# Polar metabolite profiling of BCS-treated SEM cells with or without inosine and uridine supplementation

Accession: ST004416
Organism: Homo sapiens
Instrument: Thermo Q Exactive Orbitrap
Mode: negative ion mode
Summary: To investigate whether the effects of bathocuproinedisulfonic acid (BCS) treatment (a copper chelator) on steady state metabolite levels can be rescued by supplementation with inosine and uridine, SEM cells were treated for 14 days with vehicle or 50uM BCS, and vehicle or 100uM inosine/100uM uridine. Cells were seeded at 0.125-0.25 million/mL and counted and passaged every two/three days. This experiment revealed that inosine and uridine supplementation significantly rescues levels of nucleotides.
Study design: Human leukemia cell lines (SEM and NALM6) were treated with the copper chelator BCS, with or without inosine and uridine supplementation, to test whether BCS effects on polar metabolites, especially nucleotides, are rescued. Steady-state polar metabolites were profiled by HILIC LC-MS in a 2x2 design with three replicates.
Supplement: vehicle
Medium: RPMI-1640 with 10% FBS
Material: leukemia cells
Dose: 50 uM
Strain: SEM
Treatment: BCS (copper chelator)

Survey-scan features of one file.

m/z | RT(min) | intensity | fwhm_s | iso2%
144.969 | 7.72 | 2.1e6 | 13 | -
165.041 | 7.74 | 1.8e8 | 10 | 1
226.997 | 7.74 | 4.1e7 | 16 | 35
191.021 | 7.74 | 3.4e7 | 41 | -
129.021 | 7.74 | 2.5e7 | 18 | -
173.010 | 7.74 | 1.1e7 | 23 | -
365.053 | 7.74 | 9.4e6 | 17 | -
210.983 | 7.74 | 2.0e6 | 17 | -
226.013 | 7.74 | 2.0e6 | 28 | -
175.086 | 7.74 | 1.8e6 | 11 | -
339.074 | 7.76 | 1.5e7 | 13 | 28
143.000 | 7.76 | 1.4e7 | 11 | -
208.986 | 7.76 | 6.7e6 | 14 | -
331.072 | 7.76 | 4.5e6 | 61 | -
323.062 | 7.76 | 4.5e6 | 22 | -
175.018 | 7.76 | 3.5e6 | 15 | -
111.010 | 7.76 | 3.0e6 | 24 | -
278.998 | 7.76 | 2.5e6 | 13 | -
174.965 | 7.76 | 2.0e6 | 14 | -
96.970 | 7.78 | 4.8e6 | 22 | -
338.078 | 7.78 | 3.9e6 | 11 | -
364.057 | 7.78 | 2.5e6 | 17 | -
349.058 | 7.80 | 4.9e6 | 23 | -
265.056 | 7.87 | 4.3e6 | 17 | 3
168.014 | 7.87 | 1.9e6 | 12 | -
335.043 | 7.89 | 9.9e6 | 5 | -
135.031 | 7.89 | 8.4e6 | 13 | -
334.046 | 7.89 | 2.5e6 | 5 | -
435.078 | 7.97 | 2.8e6 | 16 | -
124.009 | 7.97 | 2.0e6 | 5 | -
145.063 | 8.01 | 1.1e7 | 9 | -
375.037 | 8.03 | 1.2e7 | 8 | -
245.030 | 8.03 | 6.1e6 | 13 | -
249.025 | 8.03 | 3.2e6 | 16 | -
393.048 | 8.03 | 2.8e6 | 10 | -
347.043 | 8.03 | 2.7e6 | 9 | 16
175.087 | 8.11 | 1.1e7 | 6 | -
119.036 | 8.11 | 2.1e6 | 17 | -
124.009 | 8.12 | 4.0e7 | 14 | 5
87.009 | 8.12 | 2.5e7 | 6 | -
101.025 | 8.12 | 3.5e6 | 63 | -
359.043 | 8.14 | 4.5e7 | 39 | -
300.039 | 8.14 | 1.8e7 | 13 | 5
86.001 | 8.14 | 2.6e6 | 7 | -
174.018 | 8.16 | 1.1e7 | 34 | -
175.002 | 8.16 | 2.9e6 | 5 | -
174.996 | 8.18 | 2.0e6 | 8 | -
71.014 | 8.20 | 6.0e6 | 10 | -
175.047 | 8.22 | 5.2e6 | 15 | -
112.989 | 8.22 | 4.6e6 | 47 | -
99.009 | 8.22 | 4.6e6 | 33 | -
173.923 | 8.22 | 1.9e6 | 26 | -
391.032 | 8.24 | 4.3e6 | 18 | -
322.021 | 8.24 | 2.1e6 | 15 | -
175.018 | 8.26 | 3.4e7 | 24 | -
253.002 | 8.26 | 2.6e6 | 24 | -
175.032 | 8.28 | 1.4e8 | 6 | -
175.019 | 8.28 | 4.7e7 | 9 | -
87.009 | 8.28 | 3.1e7 | 28 | -
71.014 | 8.28 | 6.2e6 | 10 | -
86.001 | 8.28 | 3.4e6 | 9 | -
199.983 | 8.28 | 2.4e6 | 46 | -
175.034 | 8.30 | 4.8e7 | 15 | -
351.057 | 8.32 | 1.5e8 | 30 | 3
175.087 | 8.32 | 1.6e7 | 13 | -
358.046 | 8.32 | 1.2e7 | 39 | -
211.002 | 8.32 | 3.9e6 | 20 | -
360.046 | 8.33 | 6.4e6 | 38 | -
169.993 | 8.33 | 2.8e6 | 18 | -
393.013 | 8.33 | 1.9e6 | 10 | -
175.026 | 8.35 | 5.3e9 | 31 | 1
394.965 | 8.35 | 1.8e8 | 7 | 7
115.005 | 8.35 | 1.2e8 | 32 | -
306.985 | 8.35 | 1.6e7 | 5 | -
373.039 | 8.35 | 1.5e7 | 32 | -
257.981 | 8.35 | 1.0e7 | 8 | -
570.998 | 8.35 | 8.4e6 | 5 | -
375.002 | 8.35 | 3.1e6 | 18 | -
152.990 | 8.35 | 2.1e6 | 10 | -
131.036 | 8.35 | 1.8e6 | 29 | -
113.026 | 8.37 | 8.9e6 | 31 | -
127.005 | 8.39 | 1.4e7 | 30 | -
155.000 | 8.39 | 3.8e6 | 44 | -
175.004 | 8.39 | 2.7e6 | 17 | -
361.047 | 8.39 | 1.8e6 | 39 | -
175.040 | 8.41 | 9.7e6 | 8 | -
395.064 | 8.41 | 1.8e6 | 30 | -
178.033 | 8.43 | 5.4e6 | 31 | -
86.001 | 8.43 | 4.0e6 | 11 | -
213.982 | 8.45 | 5.9e6 | 60 | -
534.122 | 8.49 | 1.4e7 | 11 | -
175.018 | 8.51 | 3.7e7 | 15 | -
175.022 | 8.54 | 1.3e8 | 6 | -
175.020 | 8.54 | 9.4e7 | 9 | -
146.047 | 8.54 | 3.2e7 | 13 | -
351.048 | 8.54 | 1.1e7 | 5 | -
111.010 | 8.54 | 4.8e6 | 46 | -
197.987 | 8.58 | 4.5e7 | 54 | -
128.037 | 8.58 | 6.2e6 | 18 | -
175.034 | 8.62 | 2.2e7 | 14 | -
